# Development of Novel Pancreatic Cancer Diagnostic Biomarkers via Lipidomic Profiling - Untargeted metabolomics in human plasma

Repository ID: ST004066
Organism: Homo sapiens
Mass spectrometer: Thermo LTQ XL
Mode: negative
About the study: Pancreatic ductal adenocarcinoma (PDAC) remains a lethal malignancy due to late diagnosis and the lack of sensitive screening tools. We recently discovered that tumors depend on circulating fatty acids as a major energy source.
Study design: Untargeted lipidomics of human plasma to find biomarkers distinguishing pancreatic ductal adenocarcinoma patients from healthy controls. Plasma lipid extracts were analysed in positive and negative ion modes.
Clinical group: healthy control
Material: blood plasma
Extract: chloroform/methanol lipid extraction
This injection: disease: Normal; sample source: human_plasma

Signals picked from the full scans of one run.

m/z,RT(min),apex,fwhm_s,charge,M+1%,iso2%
747.6,6.72,2.1e5,8,1,41,10
737.5,6.74,4.9e3,6,-,-,-
850.6,6.83,5.7e4,9,1,50,14
103.0,6.86,5.8e4,27,-,-,-
773.6,6.88,1.3e4,6,-,-,-
776.5,6.90,1.6e4,6,-,-,-
582.5,6.96,2.1e4,8,1,36,-
826.6,6.98,7.4e4,9,1,52,14
852.6,7.04,6.7e3,9,-,-,-
802.6,7.16,9.0e4,14,1,45,11
746.5,7.22,1.3e4,7,-,-,-
828.6,7.27,4.6e4,23,1,52,-
181.0,7.28,1.3e4,8,-,-,-
115.2,7.28,8.0e3,21,-,-,-
139.0,7.30,8.5e3,12,-,-,-
173.0,7.31,1.0e4,7,-,-,-
852.6,7.33,2.2e4,6,-,-,-
772.5,7.39,3.6e4,5,-,-,-
722.5,7.41,3.6e5,5,1,44,11
470.3,7.41,1.9e4,5,-,-,-
113.0,7.43,1.3e6,3,-,-,-
113.0,7.47,2.6e6,3,1,2,-
113.0,7.50,1.9e6,4,1,3,-
748.5,7.50,5.3e5,8,1,44,11
139.0,7.51,2.6e4,5,-,-,-
155.0,7.53,1.8e5,8,-,-,-
141.0,7.53,1.5e5,12,-,-,-
495.3,7.53,1.0e5,12,-,-,-
698.5,7.53,8.1e4,5,1,44,-
469.3,7.53,7.2e4,12,-,-,-
344.0,7.53,7.1e4,10,-,-,-
181.0,7.53,6.5e4,7,-,-,-
581.5,7.53,3.8e4,5,-,-,-
157.0,7.53,3.5e4,5,-,-,-
111.0,7.54,7.6e4,6,-,-,-
129.0,7.54,7.4e4,5,-,-,-
249.0,7.54,2.6e4,4,-,-,-
786.6,7.57,1.9e4,4,-,-,-
812.6,7.60,2.7e4,6,-,-,-
816.6,7.61,1.3e4,5,-,-,-
775.6,7.64,5.8e4,7,1,47,-
838.6,7.64,1.2e4,6,-,-,-
778.6,7.71,1.9e4,7,1,40,-
878.6,7.72,1.6e4,8,1,58,-
103.0,7.77,4.4e4,19,-,-,-
804.6,7.85,9.4e4,12,1,47,13
766.5,7.96,7.8e3,6,-,-,-
854.6,7.98,5.7e4,10,1,51,15
250.1,8.00,8.2e3,43,-,-,-
219.0,8.03,7.4e3,4,-,-,-
830.6,8.19,8.7e4,19,1,50,16
774.5,8.29,1.5e4,7,-,-,-
788.6,8.35,1.1e4,5,-,-,-
316.9,8.36,2.1e4,7,-,-,-
157.0,8.36,1.2e4,10,-,-,-
249.0,8.38,6.5e4,7,-,-,-
181.0,8.38,6.4e4,10,-,-,-
115.2,8.38,8.0e3,57,-,-,-
818.6,8.42,1.0e4,4,-,-,-
750.5,8.44,5.4e4,9,1,39,-
856.6,8.56,5.5e4,13,-,-,-
858.6,8.56,8.6e3,5,-,-,-
113.0,8.60,4.8e5,28,-,-,-
219.0,8.60,3.2e4,5,-,-,-
857.6,8.60,2.9e4,14,-,-,-
157.0,8.60,2.5e4,15,-,-,-
173.0,8.60,2.2e4,10,-,-,-
163.0,8.60,1.9e4,52,-,-,-
119.0,8.60,1.4e4,25,-,-,-
344.0,8.62,3.7e4,47,-,-,-
790.6,8.62,1.5e4,9,-,-,-
175.0,8.69,1.2e4,10,-,-,-
249.0,8.72,1.2e5,13,-,-,-
181.0,8.72,9.4e4,17,-,-,-
316.9,8.72,4.2e4,12,-,-,-
726.5,8.72,3.0e4,9,-,-,-
159.0,8.72,2.9e4,39,-,-,-
384.9,8.72,1.3e4,7,-,-,-
103.0,8.73,1.2e4,9,-,-,-
840.6,8.76,1.7e4,7,-,-,-
114.0,8.81,1.1e4,15,-,-,-
871.6,8.87,8.6e3,4,-,-,-
803.6,8.88,6.8e4,10,1,47,12
829.6,8.90,2.7e4,24,1,52,-
806.6,8.97,1.1e4,5,-,-,-
139.0,8.97,9.5e3,14,-,-,-
832.6,9.05,5.4e4,15,1,50,-
855.7,9.19,4.6e4,16,1,55,-
139.0,9.20,7.7e3,7,-,-,-
638.6,9.23,1.8e4,9,-,-,-
250.0,9.42,9.3e3,4,-,-,-
452.9,9.43,1.1e4,9,-,-,-
858.6,9.47,1.3e4,9,-,-,-
664.6,9.48,2.2e4,8,-,-,-
690.6,9.58,2.2e4,10,1,51,-
817.6,9.65,2.4e4,12,1,46,-
157.0,9.70,2.2e4,62,-,-,-
452.9,9.71,1.3e4,10,-,-,-
828.7,9.75,1.3e4,8,-,-,-
854.7,9.80,1.1e4,5,-,-,-
